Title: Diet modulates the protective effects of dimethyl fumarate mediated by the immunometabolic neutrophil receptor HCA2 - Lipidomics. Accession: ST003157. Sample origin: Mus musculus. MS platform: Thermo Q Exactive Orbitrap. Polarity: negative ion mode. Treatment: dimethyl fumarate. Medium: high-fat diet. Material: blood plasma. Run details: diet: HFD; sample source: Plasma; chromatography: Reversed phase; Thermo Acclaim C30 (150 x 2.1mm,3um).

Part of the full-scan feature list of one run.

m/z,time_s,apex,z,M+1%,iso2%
2461.696,639,6.6e5,1,66,-
750.545,639,6.2e5,1,45,-
745.504,639,5.7e5,1,24,-
821.565,639,3.8e5,-,-,-
886.582,639,3.7e5,-,-,-
964.525,639,3.7e5,-,-,-
1018.493,639,3.6e5,1,65,-
1554.122,639,3.0e5,1,67,-
812.542,639,1.5e5,-,-,-
281.248,639,1.2e5,-,-,-
2315.692,639,1.2e5,-,-,-
2349.732,642,5.6e5,-,-,-
2417.723,642,4.0e5,1,127,-
1726.142,642,3.7e5,1,105,-
2420.724,642,2.1e5,-,-,-
954.568,642,1.2e5,-,-,-
2399.749,645,6.5e5,1,121,92
1750.149,645,5.0e5,1,88,-
2442.731,645,4.8e5,-,-,-
2467.728,645,2.5e5,-,-,-
820.592,648,6.3e5,-,-,-
1572.030,648,5.2e5,2,101,-
1610.137,648,4.2e5,-,-,-
808.551,648,3.4e5,-,-,-
1759.189,648,2.3e5,-,-,-
274.981,652,6.1e5,-,-,-
936.597,652,5.7e5,1,55,-
1648.188,652,5.1e5,1,94,-
275.092,652,4.6e5,-,-,-
1663.953,652,4.4e5,-,-,-
1654.153,652,3.9e5,1,114,82
1681.177,652,3.6e5,-,-,-
2499.777,652,3.3e5,1,193,-
2621.699,652,2.9e5,1,70,-
984.552,652,2.6e5,-,-,-
2464.748,652,2.3e5,1,97,-
1153.586,652,2.2e5,-,-,-
907.627,652,2.1e5,-,-,-
723.498,652,1.6e5,-,-,-
1675.209,655,4.4e5,-,-,-
896.603,655,2.8e5,-,-,-
1746.183,655,2.6e5,1,73,-
1014.535,660,5.1e5,1,69,-
2678.718,660,3.3e5,1,108,-
841.618,660,1.8e5,-,-,-
2517.755,663,5.3e5,1,156,-
2587.745,663,3.7e5,1,67,-
793.622,665,5.0e5,-,-,-
2562.734,665,3.5e5,1,102,-
2454.781,665,2.1e5,-,-,-
774.545,668,6.7e5,1,54,-
830.722,668,6.4e5,-,-,-
438.098,668,6.2e5,-,-,-
1639.236,668,5.6e5,-,-,-
847.583,668,5.4e5,1,53,-
1592.174,668,4.0e5,-,-,-
699.495,668,2.1e5,-,-,-
1698.183,668,2.0e5,-,-,-
914.551,668,1.9e5,-,-,-
2418.758,668,1.7e5,1,101,-
1129.591,668,1.7e5,-,-,-
2444.756,668,1.5e5,-,-,-
829.576,668,1.5e5,-,-,-
2461.728,668,1.3e5,-,-,-
266.981,671,6.2e5,-,-,-
267.092,671,5.1e5,-,-,-
859.623,671,4.7e5,-,-,-
266.869,671,4.0e5,3,61,-
1660.207,671,3.9e5,1,66,37
1616.405,671,3.7e5,-,-,-
872.604,671,3.3e5,-,-,-
1633.176,671,3.3e5,1,89,-
404.298,671,2.4e5,-,-,-
1747.143,671,2.3e5,-,-,-
404.047,671,2.3e5,-,-,-
584.525,671,1.9e5,-,-,-
279.233,671,1.8e5,-,-,-
1625.190,671,1.4e5,-,-,-
1700.185,671,1.4e5,-,-,-
274.534,671,1.3e5,-,-,-
266.972,671,1.3e5,-,-,-
267.314,671,1.1e5,-,-,-
266.861,671,1.0e5,-,-,-
912.593,674,6.6e5,-,-,-
1606.154,674,4.9e5,1,112,87
960.549,674,2.8e5,-,-,-
2616.688,674,2.6e5,1,101,-
2487.750,674,1.3e5,-,-,-
274.646,674,9.6e4,-,-,-
274.422,674,8.1e4,-,-,-
581.526,677,6.1e5,1,31,-
743.546,677,4.8e5,-,-,-
736.526,677,3.2e5,-,-,-
2547.690,677,2.8e5,1,233,-
2391.737,677,1.6e5,1,142,-
850.561,680,6.7e5,1,53,-
862.596,680,6.2e5,1,51,-
2407.704,680,5.9e5,1,56,-
792.556,680,4.7e5,-,-,-
1830.101,680,3.0e5,1,99,59
2605.726,680,2.9e5,1,150,105
758.535,680,2.4e5,-,-,-
1675.147,680,2.2e5,-,-,-
1701.165,680,1.4e5,1,96,-
1767.177,680,1.3e5,-,-,-
1391.927,682,4.0e5,1,97,-
912.472,682,3.7e5,1,69,-
2475.694,682,2.7e5,-,-,-
838.557,682,2.4e5,-,-,-
1898.086,682,1.2e5,1,128,-
2676.721,682,1.1e5,-,-,-
2685.664,682,1.0e5,-,-,-
942.608,682,9.9e4,-,-,-
902.516,685,6.6e5,1,53,-
1820.145,685,6.4e5,1,113,77
1044.513,685,5.0e5,1,69,29
1688.093,685,5.0e5,1,114,58
888.549,685,2.9e5,1,48,47
1757.090,685,2.8e5,1,56,-
970.504,685,2.7e5,1,64,-
1038.491,685,1.5e5,-,-,-
2742.698,685,1.2e5,-,-,-
2673.709,685,1.2e5,-,-,-
1769.148,685,1.1e5,-,-,-
1966.078,685,1.0e5,-,-,-
362.167,685,9.7e4,-,-,-
1190.438,685,9.6e4,-,-,-
1000.522,685,9.4e4,-,-,-
798.608,685,7.8e4,-,-,-
793.621,685,7.8e4,-,-,-
1888.132,688,3.6e5,1,97,54
1112.499,688,3.2e5,1,58,-
1956.121,688,2.3e5,1,95,69
956.539,688,2.2e5,1,51,-
1844.143,688,1.8e5,1,98,-
1180.485,688,1.6e5,1,70,-
1048.569,688,1.5e5,-,-,-
1534.860,688,1.3e5,-,-,-
915.571,688,1.3e5,-,-,-
1742.134,688,1.2e5,-,-,-
1480.889,688,1.2e5,-,-,-
983.555,688,1.2e5,-,-,-
1010.595,688,1.1e5,-,-,-
921.631,688,9.5e4,-,-,-
1810.113,688,9.0e4,1,96,-
1912.137,688,8.4e4,-,-,-
1837.132,688,7.6e4,1,105,-
1726.144,688,6.6e4,-,-,-
1258.423,688,5.8e4,-,-,-
1170.531,692,5.5e5,1,54,-
892.608,692,5.0e5,1,62,-
876.538,692,3.9e5,1,60,-
990.574,692,3.7e5,1,48,-
1238.515,692,3.1e5,1,54,-
1306.503,692,1.8e5,-,-,-
980.585,692,1.8e5,1,57,-
1024.527,692,1.6e5,1,56,-
1092.513,692,1.3e5,-,-,-
815.633,692,1.3e5,-,-,-
1116.561,692,1.2e5,-,-,-
872.563,692,1.2e5,-,-,-
2024.105,692,1.2e5,-,-,-
1059.563,692,1.1e5,-,-,-
1164.519,692,8.7e4,-,-,-
908.599,695,3.7e5,-,-,-
789.615,695,3.4e5,1,48,-
878.515,698,5.7e5,1,50,110
792.579,698,5.6e5,1,53,-
780.593,698,3.6e5,1,45,-
934.617,698,2.4e5,1,60,-
702.545,698,1.5e5,-,-,-
1508.845,698,1.2e5,-,-,-
937.597,698,1.0e5,-,-,-
808.587,698,1.0e5,-,-,-
1734.188,701,5.5e5,1,117,85
1646.133,701,5.4e5,1,89,-
1802.175,701,3.5e5,1,101,74
1714.121,701,2.5e5,-,-,-
1676.222,701,1.9e5,1,98,77
818.536,701,1.9e5,-,-,-
974.613,701,1.4e5,-,-,-
1939.153,701,1.3e5,-,-,-
1705.225,701,1.1e5,-,-,-
1758.196,701,9.9e4,1,115,-
1652.220,701,7.9e4,-,-,-
1026.539,705,5.8e5,1,65,35
870.580,705,5.2e5,1,50,-
1920.177,705,4.5e5,1,105,67
361.164,705,4.4e5,-,-,-
2528.814,705,4.1e5,-,-,-
2596.801,705,3.5e5,-,-,-
962.611,705,3.5e5,1,57,-
1094.526,705,3.4e5,1,63,36
897.598,705,3.0e5,-,-,-
2664.790,705,2.9e5,1,75,-
2553.816,705,2.8e5,-,-,-
924.635,705,2.7e5,1,74,-
938.567,705,2.7e5,1,52,51
1554.146,705,2.6e5,-,-,-
1040.554,705,2.5e5,1,44,-
